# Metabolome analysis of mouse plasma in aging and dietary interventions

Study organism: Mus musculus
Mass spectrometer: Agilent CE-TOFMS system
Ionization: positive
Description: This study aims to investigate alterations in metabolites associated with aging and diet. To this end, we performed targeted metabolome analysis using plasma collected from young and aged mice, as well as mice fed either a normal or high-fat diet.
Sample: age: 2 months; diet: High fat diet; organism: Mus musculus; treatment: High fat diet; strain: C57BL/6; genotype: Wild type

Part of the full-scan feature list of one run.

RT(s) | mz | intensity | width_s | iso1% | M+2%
2030 | 67.323 | 2.5e3 | 6 | - | -
2031 | 297.239 | 3.2e3 | 4 | - | -
2032 | 297.245 | 2.6e3 | 8 | - | -
2033 | 116.996 | 5.1e3 | 14 | - | -
2033 | 107.069 | 3.9e3 | 18 | - | -
2037 | 197.229 | 2.4e3 | 17 | - | -
2039 | 83.150 | 2.5e3 | 6 | - | -
2041 | 66.230 | 8.4e3 | 26 | - | -
2042 | 66.366 | 6.2e3 | 5 | - | -
2042 | 64.980 | 2.6e3 | 7 | - | -
2042 | 161.059 | 2.5e3 | 241 | - | -
2043 | 129.033 | 5.8e3 | 37 | - | -
2043 | 107.073 | 3.8e3 | 13 | - | -
2043 | 66.945 | 3.3e3 | 6 | - | -
2043 | 87.082 | 2.7e3 | 15 | - | -
2043 | 267.229 | 2.6e3 | 21 | - | -
2043 | 51.106 | 2.4e3 | 21 | - | -
2044 | 93.051 | 3.3e3 | 41 | - | -
2044 | 297.245 | 2.7e3 | 7 | - | -
2045 | 425.220 | 6.5e3 | 8 | - | -
2045 | 116.991 | 5.7e3 | 3 | - | -
2045 | 68.019 | 4.0e3 | 11 | - | -
2045 | 64.019 | 2.8e3 | 7 | - | -
2045 | 83.149 | 2.5e3 | 10 | - | -
2046 | 203.073 | 2.4e3 | 24 | - | -
2047 | 135.027 | 3.1e3 | 23 | - | -
2047 | 197.224 | 2.4e3 | 9 | - | -
2048 | 66.813 | 3.7e3 | 5 | - | -
2048 | 385.291 | 2.8e3 | 34 | 27 | -
2049 | 66.404 | 6.2e3 | 3 | - | -
2050 | 203.078 | 2.6e3 | 23 | - | -
2052 | 134.039 | 3.0e3 | 319 | - | -
2053 | 297.245 | 2.5e3 | 11 | - | -
2054 | 67.617 | 2.3e3 | 8 | - | -
2055 | 66.024 | 9.0e3 | 4 | - | -
2056 | 64.017 | 3.4e3 | 49 | - | -
2056 | 135.023 | 3.4e3 | 15 | - | -
2057 | 182.038 | 3.1e3 | 5 | - | -
2057 | 267.235 | 2.2e3 | 6 | - | -
2059 | 51.106 | 2.3e3 | 25 | - | -
2059 | 66.253 | 8.2e3 | 9 | - | -
2059 | 68.023 | 4.1e3 | 14 | - | -
2059 | 67.238 | 2.8e3 | 7 | - | -
2061 | 153.031 | 7.4e3 | 3 | - | -
2061 | 165.063 | 6.2e3 | 160 | - | -
2061 | 162.991 | 5.4e3 | 69 | - | -
2061 | 135.027 | 4.0e3 | 35 | - | -
2061 | 84.961 | 3.1e3 | 46 | - | -
2061 | 97.203 | 2.6e3 | 11 | - | -
2061 | 83.149 | 2.5e3 | 3 | - | -
2061 | 116.991 | 5.6e3 | 27 | - | -
2061 | 107.073 | 3.7e3 | 10 | - | -
2061 | 251.073 | 3.2e3 | 1637 | - | -
2062 | 152.130 | 2.9e3 | 294 | - | -
2063 | 425.213 | 6.4e3 | 9 | - | -
2063 | 182.033 | 3.1e3 | 15 | - | -
2063 | 67.607 | 2.2e3 | 7 | - | -
2063 | 74.136 | 2.2e3 | 3 | - | -
2064 | 93.049 | 3.0e3 | 9 | - | -
2065 | 203.078 | 2.6e3 | 13 | - | -
2065 | 147.041 | 4.1e3 | 781 | - | -
2065 | 66.846 | 3.6e3 | 8 | - | -
2066 | 182.038 | 3.0e3 | 5 | - | -
2066 | 385.291 | 2.9e3 | 10 | - | -
2067 | 153.031 | 7.0e3 | 11 | - | -
2067 | 162.995 | 4.2e3 | 3 | - | -
2067 | 297.239 | 2.7e3 | 11 | - | -
2067 | 429.320 | 2.5e3 | 365 | - | -
2068 | 66.024 | 8.9e3 | 11 | - | -
2069 | 84.077 | 2.2e3 | 72 | - | -
2069 | 67.451 | 2.3e3 | 7 | - | -
2070 | 64.985 | 3.0e3 | 8 | - | -
2070 | 64.849 | 2.2e3 | 4 | - | -
2072 | 66.601 | 4.8e3 | 7 | - | -
2073 | 68.019 | 4.1e3 | 12 | - | -
2073 | 107.069 | 4.0e3 | 16 | - | -
2073 | 182.033 | 3.0e3 | 15 | - | -
2073 | 64.919 | 2.2e3 | 3 | - | -
2073 | 129.029 | 5.8e3 | 11 | - | -
2074 | 297.246 | 2.8e3 | 9 | - | -
2074 | 67.299 | 2.6e3 | 7 | - | -
2075 | 311.254 | 5.3e3 | 76 | - | -
2075 | 385.291 | 2.7e3 | 5 | - | -
2075 | 66.230 | 8.3e3 | 5 | - | -
2075 | 197.229 | 2.5e3 | 30 | - | -
2075 | 164.985 | 2.3e3 | 11 | - | -
2076 | 162.991 | 4.1e3 | 11 | - | -
2076 | 165.014 | 2.4e3 | 11 | - | -
2077 | 162.996 | 4.0e3 | 22 | - | -
2077 | 153.035 | 6.6e3 | 18 | - | -
2077 | 66.470 | 5.4e3 | 4 | - | -
2077 | 68.023 | 3.7e3 | 5 | - | -
2079 | 87.080 | 2.7e3 | 115 | - | -
2079 | 385.299 | 2.3e3 | 8 | - | -
2079 | 67.408 | 2.3e3 | 5 | - | -
2079 | 101.010 | 2.2e3 | 5 | - | -
2080 | 97.171 | 4.7e3 | 50 | - | -
2080 | 97.212 | 2.9e3 | 5 | - | -
2080 | 297.246 | 2.8e3 | 7 | - | -
2081 | 83.149 | 3.1e3 | 23 | - | -
2081 | 67.484 | 2.3e3 | 9 | - | -
2081 | 153.031 | 6.2e3 | 5 | - | -
2082 | 66.361 | 6.3e3 | 9 | - | -
2082 | 67.427 | 2.3e3 | 4 | - | -
2083 | 161.054 | 2.4e3 | 15 | - | -
2083 | 63.045 | 2.4e3 | 23 | - | -
2083 | 425.220 | 6.0e3 | 9 | - | -
2083 | 161.049 | 2.6e3 | 14 | - | -
2083 | 122.066 | 2.3e3 | 23 | - | -
2084 | 67.332 | 2.5e3 | 8 | - | -
2085 | 66.615 | 4.3e3 | 6 | - | -
2085 | 195.025 | 2.7e3 | 33 | - | -
2087 | 66.898 | 3.5e3 | 6 | - | -
2087 | 457.346 | 2.8e3 | 7 | - | -
2088 | 195.134 | 6.4e3 | 21 | - | -
2088 | 385.291 | 2.6e3 | 41 | - | -
2089 | 68.021 | 4.1e3 | 11 | - | -
2090 | 177.018 | 2.8e3 | 20 | - | -
2090 | 179.031 | 2.5e3 | 9 | - | -
2090 | 195.033 | 2.4e3 | 15 | - | -
2091 | 197.224 | 2.2e3 | 17 | - | -
2094 | 67.508 | 2.3e3 | 7 | - | -
2095 | 68.022 | 4.2e3 | 12 | - | -
2096 | 135.028 | 2.9e3 | 5 | - | -
2097 | 161.059 | 2.2e3 | 18 | - | -
2097 | 153.035 | 6.2e3 | 5 | - | -
2097 | 66.418 | 5.9e3 | 5 | - | -
2097 | 93.061 | 5.6e3 | 3 | - | -
2097 | 67.352 | 2.5e3 | 4 | - | -
2098 | 67.181 | 3.2e3 | 6 | - | -
2098 | 297.239 | 3.1e3 | 40 | - | -
2098 | 64.938 | 2.3e3 | 4 | - | -
2099 | 66.441 | 5.6e3 | 5 | - | -
2099 | 67.285 | 2.7e3 | 9 | - | -
2099 | 66.531 | 5.4e3 | 7 | - | -
2102 | 197.229 | 2.4e3 | 26 | - | -
2102 | 64.909 | 2.3e3 | 5 | - | -
2103 | 84.961 | 2.8e3 | 35 | - | -
2103 | 385.298 | 2.5e3 | 5 | 33 | -
2103 | 116.991 | 5.5e3 | 20 | - | -
2104 | 66.841 | 3.6e3 | 9 | - | -
2104 | 165.014 | 2.7e3 | 28 | - | -
2104 | 164.985 | 2.2e3 | 28 | - | -
2105 | 66.024 | 9.2e3 | 7 | - | -
2107 | 66.493 | 5.2e3 | 5 | - | -
2107 | 135.024 | 3.9e3 | 13 | - | -
2107 | 68.017 | 3.8e3 | 5 | - | -
2108 | 97.171 | 5.5e3 | 11 | - | -
2109 | 147.041 | 3.7e3 | 75 | - | -
2109 | 67.021 | 3.3e3 | 9 | - | -
2111 | 67.314 | 2.8e3 | 7 | - | -
2111 | 116.996 | 5.0e3 | 4 | - | -
2112 | 84.961 | 2.7e3 | 7 | - | -
2112 | 64.766 | 2.2e3 | 13 | - | -
2113 | 425.220 | 7.4e3 | 8 | - | -
2114 | 129.033 | 5.5e3 | 59 | - | -
2114 | 197.224 | 2.3e3 | 4 | - | -
2115 | 66.757 | 4.0e3 | 8 | - | -
2116 | 68.020 | 4.0e3 | 11 | - | -
2116 | 122.059 | 2.7e3 | 71 | - | -
2116 | 297.245 | 2.5e3 | 5 | - | -
2117 | 65.991 | 9.2e3 | 7 | - | -
2117 | 66.033 | 8.4e3 | 7 | - | -
2117 | 66.253 | 8.1e3 | 5 | - | -
2117 | 66.592 | 4.7e3 | 5 | - | -
2118 | 116.991 | 6.1e3 | 5 | - | -
2119 | 153.031 | 7.5e3 | 45 | - | -
2119 | 162.991 | 4.7e3 | 60 | - | -
2119 | 135.028 | 3.4e3 | 41 | - | -
2119 | 66.568 | 4.7e3 | 5 | - | -
2119 | 67.314 | 2.6e3 | 7 | - | -
2119 | 197.229 | 2.4e3 | 11 | - | -
2121 | 68.080 | 2.6e3 | 6 | - | -
2121 | 51.106 | 2.3e3 | 42 | - | -
2121 | 68.023 | 3.9e3 | 7 | - | -
2121 | 377.330 | 3.2e3 | 15 | - | -
2122 | 66.282 | 7.2e3 | 7 | - | -
2123 | 66.719 | 4.1e3 | 5 | - | -
2123 | 165.059 | 6.0e3 | 7 | - | -
2123 | 66.691 | 4.1e3 | 4 | - | -
2124 | 64.016 | 2.9e3 | 31 | - | -
2124 | 297.246 | 2.4e3 | 5 | - | -
2125 | 64.019 | 2.9e3 | 9 | - | -
2125 | 267.228 | 2.7e3 | 32 | - | -
2126 | 67.171 | 4.1e3 | 5 | - | -
2127 | 116.996 | 5.0e3 | 13 | - | -
2127 | 67.021 | 3.1e3 | 5 | - | -
2128 | 66.253 | 7.8e3 | 6 | - | -
2128 | 377.330 | 3.1e3 | 55 | - | -
2128 | 297.239 | 2.8e3 | 27 | - | -
2129 | 68.019 | 4.0e3 | 7 | - | -
2130 | 165.063 | 6.3e3 | 20 | - | -
2130 | 66.964 | 3.4e3 | 8 | - | -
2130 | 197.224 | 2.2e3 | 5 | - | -
2131 | 425.220 | 6.7e3 | 8 | - | -
2131 | 203.073 | 2.8e3 | 46 | - | -
2133 | 66.639 | 4.5e3 | 5 | - | -
2134 | 93.053 | 3.0e3 | 13 | - | -
2135 | 107.069 | 3.9e3 | 23 | - | -
2135 | 84.077 | 2.2e3 | 106 | - | -
